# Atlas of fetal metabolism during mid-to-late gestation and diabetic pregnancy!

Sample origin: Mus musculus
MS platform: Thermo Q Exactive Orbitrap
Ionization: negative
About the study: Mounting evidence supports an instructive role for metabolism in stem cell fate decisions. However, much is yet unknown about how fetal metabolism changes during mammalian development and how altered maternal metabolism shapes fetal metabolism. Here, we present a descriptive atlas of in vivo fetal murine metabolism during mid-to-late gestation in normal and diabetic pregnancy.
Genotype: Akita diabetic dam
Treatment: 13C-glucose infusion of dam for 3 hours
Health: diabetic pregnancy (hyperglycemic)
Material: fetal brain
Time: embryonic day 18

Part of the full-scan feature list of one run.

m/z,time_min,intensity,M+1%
253.0857,4.64,2.9e4,-
310.1289,4.64,2.6e4,-
135.0714,4.64,2.5e4,-
204.1142,4.64,2.5e4,-
239.0643,4.64,2.3e4,-
130.0969,4.64,2.2e4,-
250.1442,4.64,2.2e4,-
210.0796,4.64,2.0e4,-
160.0966,4.69,1.6e5,-
130.1244,4.69,1.5e5,-
264.1082,4.69,1.1e5,-
158.1173,4.69,1.1e5,-
130.0710,4.69,7.7e4,-
411.1260,4.69,7.6e4,-
264.0732,4.69,6.5e4,-
386.1196,4.69,5.2e4,-
151.9511,4.69,4.4e4,-
150.0158,4.69,4.0e4,-
130.1071,4.69,3.3e4,-
184.0969,4.69,3.1e4,-
266.1150,4.69,2.7e4,-
283.0880,4.69,2.6e4,-
159.0762,4.69,2.5e4,-
274.0916,4.69,2.1e4,-
168.0573,4.69,1.8e4,-
164.9538,4.69,1.6e4,-
130.0461,4.74,1.8e5,-
130.0810,4.74,1.1e5,-
280.0779,4.74,1.1e5,25
130.0818,4.74,1.1e5,-
235.9528,4.74,7.7e4,-
196.0716,4.74,6.4e4,-
182.0482,4.74,5.8e4,-
281.0980,4.74,5.5e4,-
131.0440,4.74,5.4e4,-
130.0927,4.74,4.0e4,-
179.0655,4.74,3.3e4,-
273.0757,4.74,3.2e4,-
339.1219,4.74,2.5e4,-
447.2087,4.74,2.3e4,-
210.9850,4.74,2.1e4,-
132.0473,4.74,2.0e4,-
166.0603,4.74,2.0e4,-
201.1121,4.74,1.9e4,-
257.9239,4.74,1.8e4,-
176.0553,4.80,1.8e5,16
182.9550,4.80,8.0e4,-
144.9741,4.80,5.8e4,-
146.9648,4.80,5.0e4,-
308.0803,4.80,4.7e4,-
139.0500,4.80,2.6e4,-
130.0764,4.80,2.4e4,-
166.0458,4.80,2.0e4,-
444.1975,4.80,1.9e4,-
392.1123,4.85,1.9e5,17
280.0854,4.85,1.5e5,12
253.0493,4.85,1.5e5,-
236.0040,4.85,1.4e5,-
156.0119,4.85,8.9e4,-
184.0603,4.85,8.3e4,-
250.0674,4.85,7.5e4,-
189.0870,4.85,5.9e4,-
284.0818,4.85,5.1e4,-
283.1327,4.85,4.8e4,-
157.0152,4.85,3.7e4,-
148.0364,4.85,3.7e4,-
246.1089,4.85,2.9e4,-
184.9514,4.85,2.6e4,-
431.1405,4.85,2.6e4,-
310.0959,4.85,2.5e4,-
212.0586,4.85,2.4e4,-
296.0728,4.85,2.4e4,-
300.1193,4.85,2.4e4,-
330.0685,4.85,2.2e4,-
128.0494,4.85,2.2e4,-
185.0919,4.85,2.1e4,-
278.1238,4.85,2.1e4,-
351.0549,4.85,1.9e4,-
160.9481,4.85,1.7e4,-
152.0703,4.85,1.6e4,-
282.2796,4.85,1.5e4,-
245.1135,4.85,1.4e4,-
150.0382,4.91,2.3e5,-
322.0080,4.91,1.3e5,11
188.0352,4.91,8.3e4,-
384.1516,4.91,8.2e4,-
244.0309,4.91,6.4e4,-
134.0809,4.91,4.1e4,-
265.1223,4.91,3.8e4,-
319.0763,4.91,3.5e4,-
232.0251,4.91,3.3e4,-
266.0889,4.91,2.8e4,-
406.1335,4.91,2.7e4,-
94.9911,4.91,2.0e4,-
158.0186,4.91,1.7e4,-
359.1309,4.91,1.7e4,-
390.1147,4.96,9.9e4,22
127.0499,4.96,6.3e4,-
146.0631,4.96,5.6e4,-
148.0897,4.96,5.3e4,-
390.1330,4.96,5.3e4,-
147.9943,4.96,5.1e4,-
146.0906,4.96,5.1e4,-
100.0390,4.96,4.0e4,-
146.0504,4.96,3.6e4,-
478.1600,4.96,3.3e4,-
388.0992,4.96,3.1e4,-
289.0548,4.96,3.1e4,-
388.1353,4.96,3.1e4,-
253.0307,4.96,3.0e4,-
209.0405,4.96,2.8e4,-
266.0624,4.96,2.6e4,-
317.1000,4.96,2.2e4,-
234.0975,4.96,2.1e4,-
287.1242,4.96,2.0e4,-
182.9768,4.96,1.7e4,-
297.1523,4.96,1.6e4,-
185.0557,4.96,1.5e4,-
116.0339,5.01,2.0e5,-
198.0536,5.01,6.1e4,-
148.0913,5.01,4.5e4,-
104.0339,5.01,4.4e4,-
293.0985,5.01,3.5e4,-
168.0266,5.01,3.1e4,-
185.0283,5.01,2.9e4,-
203.1112,5.01,2.9e4,-
139.0134,5.01,2.7e4,-
168.0401,5.01,2.4e4,-
95.0043,5.01,2.3e4,-
82.0284,5.01,2.3e4,-
147.0417,5.01,2.1e4,-
406.1970,5.01,2.1e4,-
138.9862,5.01,1.8e4,-
199.0966,5.01,1.8e4,-
610.2229,5.01,1.8e4,-
288.0584,5.01,1.7e4,-
334.1250,5.01,1.7e4,-
243.0867,5.01,1.6e4,-
192.0323,5.06,1.9e5,-
320.0102,5.06,1.1e5,-
74.0233,5.06,1.1e5,-
210.0431,5.06,8.4e4,-
116.0491,5.06,4.7e4,-
524.2500,5.06,4.6e4,-
203.1581,5.06,4.2e4,-
148.0224,5.06,4.0e4,-
317.9947,5.06,3.4e4,-
374.1146,5.06,3.3e4,-
182.0115,5.06,2.8e4,-
471.1625,5.06,2.6e4,-
342.1427,5.06,2.3e4,-
361.0367,5.06,2.3e4,-
418.1821,5.06,2.2e4,-
322.0594,5.06,2.0e4,-
146.0690,5.06,2.0e4,-
339.0856,5.06,2.0e4,-
414.1695,5.11,2.0e5,21
429.1529,5.11,9.3e4,29
320.0614,5.11,7.7e4,-
377.0470,5.11,5.8e4,-
216.0981,5.11,5.5e4,-
407.1714,5.11,5.2e4,-
176.0011,5.11,5.0e4,-
265.0566,5.11,4.8e4,-
241.0377,5.11,4.4e4,-
209.0230,5.11,3.3e4,-
337.0881,5.11,3.1e4,-
404.1664,5.11,3.0e4,-
142.0648,5.11,2.5e4,-
283.0777,5.11,2.4e4,-
392.1247,5.11,2.3e4,-
357.1331,5.11,2.2e4,-
124.9846,5.11,2.0e4,-
493.1440,5.11,2.0e4,-
166.0602,5.11,1.9e4,-
243.1454,5.11,1.8e4,-
124.9940,5.11,1.5e4,-
338.0722,5.17,2.2e5,13
154.0496,5.17,7.3e4,-
124.9526,5.17,5.7e4,-
203.0048,5.17,4.8e4,-
336.0567,5.17,4.7e4,-
340.1299,5.17,4.5e4,-
126.9036,5.17,3.9e4,-
206.0765,5.17,3.6e4,-
203.1148,5.17,3.4e4,-
204.0790,5.17,2.5e4,-
185.0207,5.17,2.2e4,-
436.1511,5.17,1.9e4,-
300.9524,5.17,1.8e4,-
298.9559,5.22,1.8e5,-
230.1026,5.22,1.4e5,-
121.0492,5.22,9.7e4,-
299.0072,5.22,6.6e4,-
199.0251,5.22,6.5e4,-
315.0382,5.22,5.5e4,-
336.0776,5.22,4.6e4,-
329.0654,5.22,4.5e4,-
346.0804,5.22,3.9e4,-
125.9895,5.22,3.5e4,-
316.0334,5.22,3.2e4,-
346.0902,5.22,3.0e4,-
146.9719,5.22,2.4e4,-
376.9329,5.22,2.4e4,-
200.0021,5.22,1.6e4,-
329.1234,5.22,1.3e4,-
137.0343,5.27,1.4e5,-
389.0843,5.27,1.4e5,-
155.0448,5.27,1.1e5,-
425.1088,5.27,8.5e4,-
259.1294,5.27,6.8e4,-
264.0872,5.27,5.9e4,-
199.0444,5.27,5.6e4,-
467.1173,5.27,4.7e4,-
125.0045,5.27,4.3e4,-
125.0270,5.27,4.2e4,-
403.1110,5.27,4.2e4,-
180.0325,5.27,3.9e4,-
446.1669,5.27,3.8e4,-
337.0795,5.27,3.4e4,-
348.0962,5.27,3.1e4,-
447.0906,5.27,2.0e4,-
242.0427,5.27,2.0e4,-
315.0022,5.32,1.8e5,-
199.1110,5.32,1.3e5,-
199.0052,5.32,1.2e5,-
325.0353,5.32,8.3e4,-
115.0022,5.32,6.7e4,-
373.0531,5.32,6.6e4,-
347.0170,5.32,5.0e4,-
225.0331,5.32,4.7e4,-
381.0667,5.32,3.8e4,-
187.0600,5.32,2.5e4,-
199.0151,5.32,2.2e4,-
254.9946,5.32,1.5e4,-
410.1245,5.38,2.2e5,-
421.0636,5.38,1.7e5,-
303.0107,5.38,1.6e5,-
390.0795,5.38,1.4e5,-
442.1222,5.38,9.6e4,20
380.9879,5.38,8.6e4,-
80.9729,5.38,5.4e4,-
422.1425,5.38,4.5e4,-
302.0144,5.38,4.3e4,-
379.0147,5.38,3.2e4,-
393.1160,5.38,3.2e4,-
407.0675,5.38,3.0e4,-
293.1138,5.38,2.9e4,-
109.0392,5.38,2.7e4,-
261.0115,5.38,2.5e4,-
236.9927,5.38,2.5e4,-
409.0744,5.38,2.2e4,-
610.1689,5.38,2.1e4,-
193.0356,5.38,2.1e4,-
78.9572,5.38,2.0e4,-
621.1080,5.38,2.0e4,-
77.0131,5.38,1.3e4,-
99.0072,5.43,1.6e5,-
199.0662,5.43,1.4e5,-
146.0809,5.43,1.4e5,-
110.0346,5.43,1.0e5,-
222.0973,5.43,9.2e4,-
198.9647,5.43,8.6e4,-
420.1267,5.43,8.1e4,16
450.9790,5.43,5.5e4,-
265.0090,5.43,5.3e4,-
199.0490,5.43,3.6e4,-
464.1041,5.43,3.3e4,-
399.0500,5.43,3.0e4,-
411.0299,5.43,2.6e4,-
379.9915,5.43,2.5e4,-
304.0519,5.43,2.4e4,-
373.1009,5.43,2.2e4,-
382.0336,5.43,1.9e4,-
632.1509,5.43,1.8e4,-
450.1082,5.43,1.6e4,-
164.9538,5.43,1.5e4,-
191.0466,5.48,1.3e5,-
182.9882,5.48,1.1e5,-
163.0599,5.48,9.2e4,-
264.0597,5.48,8.4e4,-
369.0599,5.48,7.0e4,-
129.0335,5.48,7.0e4,-
116.0554,5.48,6.3e4,-
453.1652,5.48,4.0e4,-
217.0149,5.48,2.8e4,-
388.0803,5.48,2.8e4,-
280.1043,5.48,2.7e4,-
191.0374,5.48,2.2e4,-
190.9807,5.48,2.1e4,-
475.1468,5.48,1.6e4,-
242.0352,5.48,1.6e4,-
324.9921,5.48,1.4e4,-
118.9029,5.48,1.3e4,-
190.9888,5.53,1.3e5,-
190.9473,5.53,1.0e5,-
171.0651,5.53,9.3e4,-
198.9608,5.53,9.0e4,-
129.0013,5.53,7.0e4,-
277.0241,5.53,6.5e4,-
148.0615,5.53,6.5e4,-
191.0259,5.53,6.3e4,-
391.0320,5.53,6.1e4,-
128.9784,5.53,5.6e4,-
191.0544,5.53,4.3e4,-
191.0303,5.53,3.5e4,-
129.0128,5.53,3.2e4,-
413.0457,5.53,3.2e4,-
193.0709,5.53,3.1e4,-
359.0743,5.53,3.1e4,-
402.1064,5.53,3.0e4,-
295.9939,5.53,2.8e4,-
261.0054,5.53,2.7e4,-
243.0745,5.53,2.7e4,-
166.0300,5.53,2.7e4,-
326.0598,5.53,2.3e4,-
191.0036,5.53,2.1e4,-
249.1489,5.53,2.0e4,-
228.0869,5.53,1.8e4,-
160.0239,5.53,1.4e4,-
351.0703,5.58,2.3e5,14
116.0567,5.58,1.1e5,-
116.1031,5.58,1.1e5,-
435.0882,5.58,1.1e5,16
159.0285,5.58,9.9e4,-
116.0856,5.58,9.9e4,-
236.0591,5.58,7.2e4,-
371.9736,5.58,6.7e4,-
213.0007,5.58,4.2e4,-
158.0207,5.58,4.2e4,-
433.1218,5.58,4.1e4,-
412.1086,5.58,3.8e4,-
171.0401,5.58,2.8e4,-
465.0878,5.58,2.5e4,-
114.9567,5.58,1.8e4,-
127.0751,5.58,1.8e4,-
107.0489,5.58,1.5e4,-
343.0523,5.64,1.7e5,11
265.0437,5.64,6.1e4,-
187.0962,5.64,4.8e4,-
395.0947,5.64,3.9e4,-
433.1928,5.64,3.2e4,-
152.0219,5.64,3.1e4,-
125.0342,5.64,3.0e4,-
81.0444,5.64,2.4e4,-
168.0627,5.64,2.1e4,-
384.0601,5.64,1.7e4,-
74.9924,5.64,1.6e4,-
116.0836,5.69,1.1e5,-
233.0771,5.69,1.1e5,-
150.0408,5.69,9.6e4,-
190.9504,5.69,9.3e4,-
250.0714,5.69,5.8e4,-
143.0449,5.69,4.7e4,-
116.0738,5.69,4.3e4,-
362.1129,5.69,3.6e4,-
279.0979,5.69,3.2e4,-
376.1175,5.69,3.2e4,-
129.0219,5.69,2.9e4,-
454.1490,5.69,2.8e4,-
190.9833,5.69,2.8e4,-
184.8949,5.69,2.6e4,-
308.0984,5.69,2.5e4,-
365.0824,5.69,2.3e4,-
417.0776,5.69,2.2e4,-
166.9562,5.69,1.8e4,-
230.9854,5.69,1.7e4,-
305.0284,5.69,1.7e4,-
165.0756,5.74,7.0e4,-
317.0983,5.74,6.4e4,-
184.9668,5.74,5.1e4,-
345.0219,5.74,3.8e4,-
151.0044,5.74,3.1e4,-
151.0745,5.74,2.9e4,-
182.9740,5.74,2.9e4,-
298.9128,5.74,2.4e4,-
210.9852,5.74,2.0e4,-
188.9383,5.74,1.9e4,-
336.1195,5.74,1.8e4,-
194.9389,5.74,1.7e4,-
367.1170,5.74,1.5e4,-
183.0284,5.79,9.6e4,-
191.0883,5.79,9.3e4,-
129.0571,5.79,6.4e4,-
114.0496,5.79,3.2e4,-
134.9717,5.79,3.1e4,-
303.0590,5.79,3.1e4,-
325.0415,5.79,3.0e4,-
214.0211,5.79,2.8e4,-
173.0444,5.79,2.7e4,-
377.1414,5.79,2.5e4,-
151.0186,5.79,2.2e4,-
174.9536,5.79,2.1e4,-
194.9900,5.79,2.0e4,-
361.0628,5.79,2.0e4,-
220.9355,5.79,1.9e4,-
384.0962,5.79,1.9e4,-
166.0605,5.79,1.7e4,-
293.9966,5.84,1.6e5,-
365.0353,5.84,1.1e5,-
